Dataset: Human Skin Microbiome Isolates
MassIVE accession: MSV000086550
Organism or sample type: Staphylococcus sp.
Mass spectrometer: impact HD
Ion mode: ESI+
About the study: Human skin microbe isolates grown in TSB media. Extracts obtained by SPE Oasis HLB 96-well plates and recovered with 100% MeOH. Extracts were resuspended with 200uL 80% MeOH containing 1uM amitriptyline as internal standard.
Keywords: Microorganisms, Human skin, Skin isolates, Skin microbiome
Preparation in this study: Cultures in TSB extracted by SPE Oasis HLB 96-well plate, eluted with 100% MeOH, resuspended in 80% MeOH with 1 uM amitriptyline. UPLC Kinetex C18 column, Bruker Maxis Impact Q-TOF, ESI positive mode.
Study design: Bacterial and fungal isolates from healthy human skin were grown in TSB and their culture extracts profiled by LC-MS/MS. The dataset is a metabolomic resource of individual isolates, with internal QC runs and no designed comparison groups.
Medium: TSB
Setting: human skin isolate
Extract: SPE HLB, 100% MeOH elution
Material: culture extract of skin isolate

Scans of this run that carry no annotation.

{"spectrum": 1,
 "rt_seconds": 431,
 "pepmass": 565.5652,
 "peakList": [[281.2798, 138], [282.2648, 946], [283.2681, 322], [284.2777, 68], [299.2925, 157], [300.2992, 30], [309.3120, 192], [310.2984, 999], [311.3029, 235], [312.3098, 30], [327.3238, 200], [328.3286, 75], [565.5667, 34]]}

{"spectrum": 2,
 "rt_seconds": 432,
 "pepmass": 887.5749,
 "peakList": [[245.1137, 11], [383.2233, 26], [631.3199, 16], [632.3278, 11], [645.3445, 39], [659.3641, 12], [887.5754, 999]]}

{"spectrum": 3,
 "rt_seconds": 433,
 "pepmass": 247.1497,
 "peakList": [[70.0243, 19], [98.0273, 27], [103.0221, 32], [107.0276, 116], [120.0498, 83], [124.0573, 999], [125.0609, 50], [148.0602, 258], [149.0586, 24], [154.0468, 60], [165.0889, 95], [189.0909, 36]]}

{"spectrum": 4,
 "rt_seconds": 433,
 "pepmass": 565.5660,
 "peakList": [[281.2819, 165], [282.2648, 963], [283.2687, 239], [284.2762, 46], [299.2920, 236], [300.2970, 49], [309.3133, 161], [310.2975, 999], [311.3024, 216], [312.3091, 43], [327.3244, 180], [328.3328, 26], [547.5634, 13], [565.5652, 54]]}

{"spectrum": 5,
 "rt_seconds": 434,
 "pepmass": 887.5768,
 "peakList": [[284.8009, 17], [383.2165, 22], [631.3277, 35], [645.3645, 29], [659.3822, 22], [887.5756, 999]]}

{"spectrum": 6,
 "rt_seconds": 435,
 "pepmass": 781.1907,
 "peakList": [[223.0431, 101], [299.0492, 162], [300.0467, 63], [301.0462, 61], [355.0587, 232], [356.0612, 138], [357.0577, 205], [358.0578, 67], [359.0229, 77], [361.0155, 106], [371.0945, 79], [372.0940, 73], [431.0769, 83], [781.1891, 999]]}

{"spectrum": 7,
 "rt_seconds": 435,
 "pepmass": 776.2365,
 "peakList": [[223.0444, 278], [225.0237, 127], [281.0366, 130], [284.9945, 225], [297.0696, 117], [299.0482, 557], [300.0490, 158], [355.0602, 999], [356.0620, 344], [357.0573, 226], [359.0178, 355], [360.0184, 105], [371.0919, 316], [429.0841, 234]]}

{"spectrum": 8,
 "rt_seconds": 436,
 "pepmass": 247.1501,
 "peakList": [[83.0241, 39], [93.0342, 18], [98.0284, 30], [107.0279, 106], [120.0506, 58], [124.0574, 999], [125.0416, 18], [125.0599, 56], [148.0610, 263], [149.0686, 19], [154.0473, 35], [165.0889, 84], [189.0930, 52], [245.1104, 22]]}

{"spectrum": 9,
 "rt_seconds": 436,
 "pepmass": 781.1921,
 "peakList": [[105.0358, 56], [223.0436, 113], [299.0479, 126], [300.0508, 57], [301.0434, 97], [355.0600, 228], [356.0612, 208], [357.0564, 183], [358.0591, 56], [359.0236, 80], [361.0143, 94], [371.0907, 71], [431.0796, 52], [781.1912, 999]]}

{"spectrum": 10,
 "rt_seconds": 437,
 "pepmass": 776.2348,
 "peakList": [[223.0447, 313], [225.0240, 153], [281.0378, 115], [284.9961, 221], [299.0490, 489], [300.0500, 132], [355.0599, 999], [356.0602, 288], [357.0568, 174], [359.0197, 455], [360.0202, 108], [361.0172, 101], [371.0910, 287], [429.0822, 192]]}

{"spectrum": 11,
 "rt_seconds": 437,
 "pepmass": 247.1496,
 "peakList": [[70.0259, 25], [83.0244, 54], [98.0257, 54], [107.0286, 80], [120.0498, 110], [124.0571, 999], [125.0613, 76], [148.0599, 260], [149.0648, 24], [154.0491, 102], [163.0706, 17], [165.0885, 92], [172.0888, 17]]}

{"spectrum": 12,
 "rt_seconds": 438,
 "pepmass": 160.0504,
 "peakList": [[105.0376, 32], [115.0234, 200], [116.0171, 40], [117.0279, 129], [118.0295, 32], [130.0363, 999], [131.0396, 60], [132.0520, 190], [134.0585, 35], [143.0464, 261], [144.0502, 31], [158.0351, 40], [158.0699, 31], [160.0506, 352]]}

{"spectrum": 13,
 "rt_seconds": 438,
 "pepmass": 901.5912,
 "peakList": [[645.3436, 10], [659.3630, 6], [901.5908, 999]]}

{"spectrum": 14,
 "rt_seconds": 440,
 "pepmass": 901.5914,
 "peakList": [[645.3452, 8], [646.3524, 5], [659.3685, 6], [901.5913, 999]]}

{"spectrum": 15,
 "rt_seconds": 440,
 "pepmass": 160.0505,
 "peakList": [[115.0231, 246], [116.0257, 49], [117.0270, 183], [130.0356, 999], [131.0435, 105], [132.0512, 151], [141.0296, 35], [142.0384, 47], [143.0461, 329], [158.0372, 42], [160.0500, 364]]}

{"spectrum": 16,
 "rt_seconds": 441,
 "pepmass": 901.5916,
 "peakList": [[239.0734, 5], [299.2433, 7], [538.4940, 5], [617.3130, 8], [645.3458, 20], [646.3595, 7], [659.3688, 8], [673.3876, 5], [739.5334, 5], [899.5823, 5], [901.5909, 999]]}

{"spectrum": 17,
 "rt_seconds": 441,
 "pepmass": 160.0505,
 "peakList": [[115.0218, 237], [117.0266, 188], [120.0243, 61], [130.0363, 999], [131.0414, 136], [132.0521, 241], [141.0324, 35], [142.0378, 65], [143.0450, 302], [160.0502, 238]]}

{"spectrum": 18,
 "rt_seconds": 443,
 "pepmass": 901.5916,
 "peakList": [[314.2625, 7], [617.3167, 10], [645.3461, 23], [646.3531, 6], [659.3709, 11], [660.3656, 5], [687.4063, 6], [901.5904, 999]]}

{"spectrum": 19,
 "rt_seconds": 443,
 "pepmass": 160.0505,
 "peakList": [[105.0372, 34], [115.0230, 130], [116.0153, 31], [117.0267, 140], [118.0316, 27], [120.0241, 31], [130.0362, 999], [131.0410, 92], [132.0513, 178], [142.0372, 77], [143.0465, 215], [160.0496, 252]]}

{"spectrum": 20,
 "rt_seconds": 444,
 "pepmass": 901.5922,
 "peakList": [[145.0224, 7], [314.2699, 6], [617.3185, 8], [645.3477, 30], [646.3558, 10], [659.3631, 23], [660.3645, 7], [901.5900, 999]]}

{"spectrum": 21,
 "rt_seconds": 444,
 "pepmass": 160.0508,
 "peakList": [[103.0221, 61], [115.0228, 260], [117.0269, 171], [120.0267, 51], [130.0364, 999], [131.0417, 200], [132.0518, 306], [133.0584, 40], [136.0238, 44], [142.0377, 59], [143.0452, 364], [158.0370, 42], [160.0504, 435]]}

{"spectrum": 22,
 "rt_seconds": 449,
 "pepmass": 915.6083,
 "peakList": [[194.9840, 12], [645.3356, 8], [913.5801, 13], [915.6078, 999]]}

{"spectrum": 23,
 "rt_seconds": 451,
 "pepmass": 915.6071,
 "peakList": [[145.0239, 6], [299.2411, 11], [358.1478, 5], [369.2597, 6], [552.5151, 5], [645.3504, 23], [646.3629, 5], [673.3752, 8], [915.6071, 999]]}

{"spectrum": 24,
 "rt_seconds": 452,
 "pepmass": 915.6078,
 "peakList": [[645.3484, 23], [673.3783, 15], [915.6075, 999]]}

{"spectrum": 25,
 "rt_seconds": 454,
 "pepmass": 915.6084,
 "peakList": [[915.6082, 999]]}

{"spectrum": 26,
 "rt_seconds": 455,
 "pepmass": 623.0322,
 "peakList": [[289.9297, 79], [331.9422, 112], [351.9511, 100], [393.9622, 235], [413.9691, 148], [415.9655, 129], [455.9827, 199], [457.9776, 74], [475.9882, 241], [477.9839, 424], [540.0037, 999], [541.0063, 103], [558.0138, 341], [623.0312, 837]]}

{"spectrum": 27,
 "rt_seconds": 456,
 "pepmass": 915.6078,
 "peakList": [[631.3248, 20], [645.3517, 19], [744.5209, 9], [855.2062, 13], [856.2158, 14], [857.2124, 12], [915.6071, 999]]}

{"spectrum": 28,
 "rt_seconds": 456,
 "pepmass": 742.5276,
 "peakList": [[194.9808, 145], [255.2153, 334], [283.2495, 999], [284.2523, 229], [311.2821, 349], [312.2799, 150], [313.2821, 54], [340.3080, 315], [341.3113, 75], [368.3389, 104], [369.3453, 53], [380.3029, 81], [618.5349, 54], [742.5269, 452]]}

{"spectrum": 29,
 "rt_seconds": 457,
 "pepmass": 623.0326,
 "peakList": [[289.9307, 78], [331.9424, 131], [351.9508, 101], [393.9639, 250], [413.9714, 129], [415.9647, 147], [455.9829, 195], [457.9787, 63], [475.9886, 224], [477.9844, 360], [540.0042, 999], [541.0063, 71], [558.0148, 325], [623.0319, 755]]}

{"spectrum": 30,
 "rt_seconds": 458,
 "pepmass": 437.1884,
 "peakList": [[70.0271, 54], [184.8685, 83], [229.1358, 49], [267.1002, 107], [303.1061, 56], [434.2367, 47], [437.1901, 999]]}

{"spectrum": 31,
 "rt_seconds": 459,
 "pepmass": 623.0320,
 "peakList": [[289.9293, 79], [331.9436, 117], [351.9498, 111], [393.9632, 229], [413.9710, 146], [415.9650, 118], [455.9824, 187], [457.9773, 59], [475.9902, 238], [477.9857, 383], [540.0037, 999], [541.0067, 75], [558.0150, 305], [623.0322, 692]]}

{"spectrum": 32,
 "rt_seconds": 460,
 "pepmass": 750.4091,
 "peakList": [[283.2493, 32], [284.2540, 22], [693.3580, 29], [709.3838, 999], [710.3860, 450], [711.3820, 548], [712.3860, 198], [713.3879, 45], [750.4046, 24]]}

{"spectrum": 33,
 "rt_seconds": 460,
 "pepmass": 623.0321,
 "peakList": [[289.9280, 72], [331.9441, 136], [351.9512, 119], [353.9466, 67], [393.9623, 241], [413.9697, 155], [415.9659, 180], [455.9807, 241], [475.9876, 273], [477.9843, 405], [540.0042, 999], [541.0053, 103], [558.0154, 327], [623.0311, 877]]}

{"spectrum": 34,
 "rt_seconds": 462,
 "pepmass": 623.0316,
 "peakList": [[289.9301, 68], [331.9423, 115], [351.9488, 104], [393.9630, 239], [413.9710, 154], [415.9655, 134], [455.9814, 216], [457.9775, 85], [475.9892, 246], [477.9841, 384], [540.0037, 999], [541.0065, 102], [558.0158, 370], [623.0320, 829]]}

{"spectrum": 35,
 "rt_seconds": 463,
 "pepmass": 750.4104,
 "peakList": [[109.0684, 18], [125.0689, 15], [195.1135, 30], [283.2472, 31], [443.2813, 20], [654.4274, 21], [693.3542, 32], [709.3031, 16], [709.3831, 999], [710.3836, 539], [711.3826, 530], [712.3860, 316], [713.3844, 38], [750.4005, 32]]}

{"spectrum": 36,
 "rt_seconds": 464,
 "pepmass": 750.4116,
 "peakList": [[309.2615, 14], [570.3219, 13], [653.3123, 18], [693.3466, 29], [694.3502, 17], [695.3465, 14], [709.3839, 999], [710.3868, 400], [711.3840, 473], [712.3844, 198], [713.3936, 36]]}

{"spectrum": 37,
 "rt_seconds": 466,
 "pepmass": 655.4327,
 "peakList": [[244.1133, 189], [245.1107, 63], [283.2498, 125], [297.2643, 56], [311.2815, 129], [418.2339, 72], [437.1811, 51], [445.2649, 353], [446.2672, 75], [460.2893, 999], [461.2968, 379], [462.3051, 53], [653.3147, 59], [655.4328, 960]]}

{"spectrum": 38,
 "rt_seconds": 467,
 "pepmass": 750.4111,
 "peakList": [[105.0392, 15], [124.0569, 17], [297.2596, 17], [437.1830, 13], [653.3224, 20], [693.3609, 25], [709.1934, 15], [709.3832, 999], [710.3860, 539], [711.3817, 559], [712.3841, 246], [713.3864, 41], [747.5776, 14], [750.4066, 19]]}

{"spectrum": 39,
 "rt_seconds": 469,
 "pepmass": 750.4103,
 "peakList": [[139.0087, 12], [195.1157, 15], [693.3574, 20], [695.3475, 12], [709.3822, 999], [710.3873, 476], [711.3829, 570], [712.3849, 237], [713.3939, 33], [750.4108, 14]]}

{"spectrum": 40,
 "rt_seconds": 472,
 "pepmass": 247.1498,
 "peakList": [[83.0230, 39], [98.0250, 19], [107.0284, 95], [120.0497, 52], [124.0569, 999], [125.0598, 61], [148.0600, 291], [154.0476, 53], [165.0880, 111], [166.0842, 16], [172.0878, 35], [189.0902, 21]]}

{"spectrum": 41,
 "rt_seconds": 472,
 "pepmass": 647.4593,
 "peakList": [[147.0909, 87], [235.0337, 38], [244.1132, 27], [291.1034, 132], [347.1651, 192], [348.1692, 57], [385.2265, 40], [441.2849, 179], [442.2924, 51], [608.4189, 142], [609.4153, 73], [645.3345, 31], [647.4582, 999]]}

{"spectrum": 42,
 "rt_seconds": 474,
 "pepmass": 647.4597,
 "peakList": [[147.0895, 47], [189.1404, 28], [235.0304, 28], [244.1103, 34], [291.0995, 70], [347.1704, 156], [385.2261, 43], [441.2868, 173], [442.2914, 56], [591.3890, 55], [592.4017, 42], [608.4209, 101], [609.4194, 33], [647.4581, 999]]}

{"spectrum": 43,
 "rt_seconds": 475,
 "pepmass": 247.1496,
 "peakList": [[83.0227, 35], [107.0275, 91], [120.0503, 29], [124.0570, 999], [125.0580, 32], [148.0605, 311], [149.0625, 18], [154.0482, 17], [165.0886, 101], [166.0918, 18], [181.0739, 19], [189.0913, 48]]}

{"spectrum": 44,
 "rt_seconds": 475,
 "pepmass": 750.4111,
 "peakList": [[283.2478, 10], [693.3494, 29], [695.3600, 11], [709.3829, 999], [710.3861, 501], [711.3826, 587], [712.3844, 206], [713.3867, 49], [750.4007, 12]]}

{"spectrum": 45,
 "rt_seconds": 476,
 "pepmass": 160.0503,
 "peakList": [[115.0211, 118], [117.0245, 202], [118.0323, 45], [130.0362, 999], [131.0415, 75], [132.0515, 242], [141.0281, 68], [142.0376, 70], [143.0452, 242], [160.0497, 194]]}

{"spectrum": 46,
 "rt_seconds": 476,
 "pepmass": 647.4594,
 "peakList": [[147.0887, 53], [148.0925, 35], [291.1030, 62], [347.1644, 149], [348.1709, 61], [385.2201, 39], [403.2313, 31], [441.2850, 155], [442.2899, 53], [591.4034, 44], [608.4191, 48], [609.4196, 26], [645.5187, 28], [647.4602, 999]]}

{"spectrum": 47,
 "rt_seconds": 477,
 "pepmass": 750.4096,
 "peakList": [[283.2459, 30], [311.2812, 41], [312.2848, 16], [693.3536, 34], [694.3557, 13], [695.3518, 17], [709.3817, 999], [710.3848, 502], [711.3821, 536], [712.3834, 200], [713.3873, 38], [750.4131, 13]]}

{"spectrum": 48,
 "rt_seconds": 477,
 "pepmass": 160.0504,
 "peakList": [[91.0198, 47], [103.0219, 56], [115.0230, 206], [116.0248, 64], [117.0257, 177], [130.0360, 999], [131.0398, 60], [132.0511, 308], [142.0387, 56], [143.0442, 215], [158.0338, 61], [160.0520, 339]]}

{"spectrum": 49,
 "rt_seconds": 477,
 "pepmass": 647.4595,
 "peakList": [[147.0899, 54], [235.0349, 30], [244.1117, 35], [291.1024, 79], [347.1658, 151], [348.1710, 52], [441.2841, 131], [442.2881, 41], [585.5311, 24], [591.3873, 43], [592.3937, 44], [608.4195, 69], [610.4164, 24], [647.4571, 999]]}

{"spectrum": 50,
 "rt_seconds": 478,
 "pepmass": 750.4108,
 "peakList": [[283.2504, 84], [284.2557, 16], [311.2827, 88], [312.2861, 13], [693.3488, 28], [694.3557, 12], [695.3509, 11], [709.3825, 999], [710.3863, 488], [711.3831, 532], [712.3845, 201], [713.3853, 22], [748.5758, 15], [750.4084, 18]]}

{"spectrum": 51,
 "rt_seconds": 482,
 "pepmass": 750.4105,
 "peakList": [[283.2486, 312], [284.2529, 55], [311.2823, 280], [312.2863, 79], [693.3527, 29], [694.3559, 12], [695.3488, 20], [709.3835, 999], [710.3863, 460], [711.3817, 535], [712.3859, 207], [713.3915, 36], [748.5754, 48], [750.4072, 10]]}

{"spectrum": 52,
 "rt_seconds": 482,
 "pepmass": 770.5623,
 "peakList": [[283.2495, 999], [284.2531, 196], [311.2823, 983], [312.2851, 272], [340.3105, 431], [341.3132, 105], [368.3453, 340], [369.3450, 107], [380.3097, 94], [408.3370, 119], [646.5740, 71], [647.5817, 77], [767.4858, 46], [770.5629, 594]]}

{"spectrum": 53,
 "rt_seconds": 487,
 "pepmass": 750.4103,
 "peakList": [[283.2498, 81], [284.2493, 17], [311.2819, 94], [312.2849, 33], [693.3474, 19], [694.3495, 15], [695.3462, 16], [709.3826, 999], [710.3854, 476], [711.3813, 497], [712.3854, 220], [713.3980, 27], [748.5639, 14], [750.4100, 14]]}

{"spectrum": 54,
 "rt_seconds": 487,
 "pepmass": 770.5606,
 "peakList": [[194.9799, 93], [283.2481, 990], [284.2533, 227], [311.2817, 999], [312.2863, 202], [340.3091, 286], [341.3151, 168], [368.3440, 420], [369.3421, 113], [380.3015, 94], [408.3336, 89], [437.1919, 88], [767.4816, 100], [770.5583, 676]]}

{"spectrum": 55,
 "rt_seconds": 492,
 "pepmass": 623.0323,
 "peakList": [[311.9351, 59], [331.9424, 154], [351.9494, 93], [393.9637, 227], [413.9711, 144], [415.9639, 170], [455.9805, 220], [457.9792, 80], [475.9891, 260], [477.9855, 425], [540.0023, 999], [541.0090, 62], [558.0159, 349], [623.0315, 799]]}

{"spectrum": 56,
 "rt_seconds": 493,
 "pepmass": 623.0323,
 "peakList": [[289.9297, 59], [331.9430, 157], [351.9499, 112], [353.9471, 61], [393.9630, 228], [413.9697, 123], [415.9640, 156], [455.9822, 168], [475.9880, 219], [477.9846, 421], [540.0034, 999], [541.0070, 67], [558.0150, 360], [623.0307, 771]]}

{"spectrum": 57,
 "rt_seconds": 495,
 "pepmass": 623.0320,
 "peakList": [[289.9294, 63], [331.9412, 98], [351.9479, 105], [393.9644, 218], [413.9675, 159], [415.9641, 148], [455.9814, 227], [457.9741, 78], [475.9889, 246], [477.9837, 423], [540.0026, 999], [541.0074, 108], [558.0135, 310], [623.0311, 858]]}

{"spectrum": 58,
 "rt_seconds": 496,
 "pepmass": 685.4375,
 "peakList": [[685.4370, 999]]}

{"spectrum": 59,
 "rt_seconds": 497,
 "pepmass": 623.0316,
 "peakList": [[289.9279, 92], [331.9405, 122], [351.9495, 94], [393.9609, 243], [413.9709, 163], [415.9668, 158], [455.9793, 136], [457.9765, 93], [475.9885, 253], [477.9865, 384], [540.0036, 999], [541.0098, 106], [558.0151, 309], [623.0298, 819]]}

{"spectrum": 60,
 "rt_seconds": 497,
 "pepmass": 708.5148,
 "peakList": [[439.1980, 164], [440.2002, 55], [495.2635, 937], [496.2652, 247], [497.2699, 68], [551.3273, 952], [552.3311, 321], [553.3356, 126], [607.3903, 999], [608.3907, 516], [609.3995, 115], [663.4551, 620], [664.4600, 355], [665.4614, 102]]}
